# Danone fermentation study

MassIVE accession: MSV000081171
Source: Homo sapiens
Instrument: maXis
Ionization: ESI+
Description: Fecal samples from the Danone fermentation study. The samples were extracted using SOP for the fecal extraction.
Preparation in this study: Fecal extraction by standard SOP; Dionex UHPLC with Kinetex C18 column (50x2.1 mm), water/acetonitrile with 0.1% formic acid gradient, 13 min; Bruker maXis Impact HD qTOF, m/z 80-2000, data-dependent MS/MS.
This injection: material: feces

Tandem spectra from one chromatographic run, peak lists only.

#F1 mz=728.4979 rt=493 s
117.0898(6) 157.1031(3) 175.1322(4) 244.1701(4) 273.1863(4) 447.2952(4) 718.0158(3) 724.4622(2) 724.9747(3) 725.4230(2) 725.4796(4) 726.0215(17) 726.5245(13) 728.4973(100)

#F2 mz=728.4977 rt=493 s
117.0896(6) 233.1741(4) 273.1795(3) 331.2240(3) 447.2928(3) 505.3337(4) 679.4631(3) 717.5093(4) 718.0109(4) 724.9723(4) 725.4553(3) 726.0241(17) 726.5222(10) 728.4972(100)

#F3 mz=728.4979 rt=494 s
117.0891(4) 175.1320(3) 215.1454(3) 233.1726(3) 244.1678(4) 273.1842(5) 331.2264(3) 505.3393(3) 717.5035(3) 724.9750(3) 725.4716(3) 726.0225(16) 726.5249(13) 728.4987(100)

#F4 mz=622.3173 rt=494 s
290.0786(5) 321.0496(6) 455.2544(10) 456.2482(4) 472.2821(15) 473.2751(6) 487.2235(9) 489.2828(41) 490.2867(25) 491.2806(7) 505.2358(13) 561.2776(4) 604.3023(5) 622.3157(100)

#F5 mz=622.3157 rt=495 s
289.0853(4) 306.1096(3) 455.2561(3) 461.2318(3) 472.2799(7) 487.2249(8) 489.2325(3) 489.2827(18) 490.2886(11) 491.2880(4) 505.2341(9) 506.2406(4) 561.2830(7) 622.3152(100)

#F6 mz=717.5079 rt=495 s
81.0288(34) 101.0936(36) 115.0739(33) 117.0897(100) 175.1317(58) 186.1239(76) 215.1443(56) 233.1762(41) 244.1661(64) 273.1879(54) 302.2065(51) 389.2522(41) 447.2933(49) 505.3320(34)

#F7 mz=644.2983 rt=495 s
326.0735(7) 327.0824(20) 328.0902(4) 329.0888(3) 356.0949(4) 460.1167(8) 511.2645(25) 512.2708(10) 513.2767(3) 514.2794(3) 640.9203(3) 641.9069(3) 642.4316(5) 644.2970(100)

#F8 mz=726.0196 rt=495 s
117.0895(33) 175.1347(21) 233.1749(30) 244.1625(28) 302.2118(21) 313.1983(19) 389.2455(22) 667.3242(19) 723.3933(100) 723.4757(25) 723.5403(21) 724.3915(33) 724.4675(60) 726.0194(83)

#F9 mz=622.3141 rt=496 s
179.0630(4) 305.1040(3) 321.0551(3) 455.2503(5) 461.2297(3) 472.2795(7) 487.2296(8) 489.2838(20) 490.2865(9) 491.2827(3) 505.2381(9) 506.2366(4) 561.2882(7) 622.3153(100)

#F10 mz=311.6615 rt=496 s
85.0998(68) 88.0758(37) 101.0043(55) 101.0576(100) 138.0354(36) 152.0536(52) 207.1096(39) 208.1080(41) 209.0749(34) 223.0938(52) 253.1191(58) 270.2845(34) 302.0967(36) 303.1537(53)

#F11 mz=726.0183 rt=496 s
117.0903(43) 175.1287(20) 215.1507(29) 302.2036(20) 389.2536(21) 505.3377(14) 563.3764(27) 621.4148(19) 723.3907(100) 723.4749(30) 723.5926(13) 724.4005(33) 724.4709(49) 726.0217(64)

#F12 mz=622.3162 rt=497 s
289.0796(3) 305.0961(3) 455.2535(3) 472.2826(6) 473.2773(4) 487.2207(4) 489.2404(2) 489.2848(13) 490.2857(8) 491.2847(3) 505.2376(5) 506.2359(4) 604.3133(4) 622.3156(100)
